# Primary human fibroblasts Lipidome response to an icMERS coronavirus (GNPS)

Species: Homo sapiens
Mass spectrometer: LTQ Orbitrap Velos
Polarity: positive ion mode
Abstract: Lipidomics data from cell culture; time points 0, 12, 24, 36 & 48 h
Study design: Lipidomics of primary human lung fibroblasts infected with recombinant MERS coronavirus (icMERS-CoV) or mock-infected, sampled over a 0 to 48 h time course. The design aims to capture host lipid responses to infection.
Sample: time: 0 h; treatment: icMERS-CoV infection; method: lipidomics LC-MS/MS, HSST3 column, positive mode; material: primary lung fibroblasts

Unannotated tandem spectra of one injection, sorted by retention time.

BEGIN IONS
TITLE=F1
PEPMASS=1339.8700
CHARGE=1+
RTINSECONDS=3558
1314.978 100
1322.370 55
1266.476 37
391.242 33
775.055 30
972.747 23
1323.378 22
760.714 20
685.623 20
560.449 20
1231.001 19
713.720 18
1304.133 18
309.371 17
END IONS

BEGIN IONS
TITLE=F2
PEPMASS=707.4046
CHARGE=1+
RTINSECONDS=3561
351.389 100
690.490 56
333.383 30
322.047 28
184.097 21
689.804 19
565.685 9
688.766 7
566.709 5
583.664 3
609.712 3
184.972 2
587.699 2
564.739 2
END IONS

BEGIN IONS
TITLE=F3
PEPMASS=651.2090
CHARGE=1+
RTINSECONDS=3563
633.755 100
632.725 84
595.450 69
619.648 54
594.552 39
591.779 30
593.430 28
615.779 14
634.690 13
618.662 13
283.302 11
604.708 10
623.032 8
367.438 8
END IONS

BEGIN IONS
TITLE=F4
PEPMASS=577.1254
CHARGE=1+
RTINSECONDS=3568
559.624 100
558.657 83
355.101 26
415.074 18
264.297 17
221.126 16
489.088 12
281.073 9
265.257 9
560.521 9
447.440 9
516.783 8
517.586 8
540.706 7
END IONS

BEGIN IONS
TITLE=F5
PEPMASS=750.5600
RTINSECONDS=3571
184.073 100
387.289 31
185.076 30
707.496 29
164.007 19
186.077 14
361.274 12
609.517 11
551.309 8
359.257 8
587.542 7
120.966 7
441.234 5
607.398 5
END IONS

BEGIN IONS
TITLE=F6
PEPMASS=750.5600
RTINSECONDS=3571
707.605 100
364.391 59
390.358 37
663.531 37
392.335 35
732.640 29
184.122 22
387.331 20
361.409 18
609.688 13
412.355 11
359.311 10
185.123 7
625.752 6
END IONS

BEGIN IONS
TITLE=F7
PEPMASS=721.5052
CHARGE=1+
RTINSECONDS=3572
663.537 100
184.047 91
184.976 22
607.542 8
705.639 6
581.687 6
580.801 4
598.749 4
451.168 3
704.878 3
579.611 2
186.073 2
664.819 2
703.641 1
END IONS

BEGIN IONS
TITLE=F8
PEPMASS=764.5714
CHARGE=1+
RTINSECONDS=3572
102.128 100
184.073 88
185.076 22
186.077 11
264.268 6
387.288 5
124.999 2
378.275 1
END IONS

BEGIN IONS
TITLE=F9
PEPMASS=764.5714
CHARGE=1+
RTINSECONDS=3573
184.070 100
378.347 70
185.080 26
746.716 23
584.712 22
579.650 20
387.332 20
623.620 20
663.550 13
186.164 11
264.282 9
406.468 8
602.718 7
586.706 4
END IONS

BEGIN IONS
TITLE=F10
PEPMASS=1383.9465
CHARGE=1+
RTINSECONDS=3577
1020.797 100
1364.236 48
783.530 27
721.141 26
1329.800 24
1139.947 22
926.801 17
471.710 16
656.571 14
1157.887 12
821.283 11
760.906 11
444.954 11
1104.434 11
END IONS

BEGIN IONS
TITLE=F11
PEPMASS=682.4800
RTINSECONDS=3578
665.648 100
664.797 47
664.107 13
666.792 8
581.373 7
567.711 6
584.752 6
622.888 6
293.259 6
283.225 6
558.677 6
520.612 5
358.414 5
443.461 5
END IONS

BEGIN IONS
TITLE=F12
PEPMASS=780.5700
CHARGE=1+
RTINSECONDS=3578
393.343 100
392.326 68
639.676 48
394.323 42
388.325 39
762.671 36
389.330 24
387.329 20
721.658 7
390.417 5
761.835 5
638.667 5
391.456 5
419.404 3
END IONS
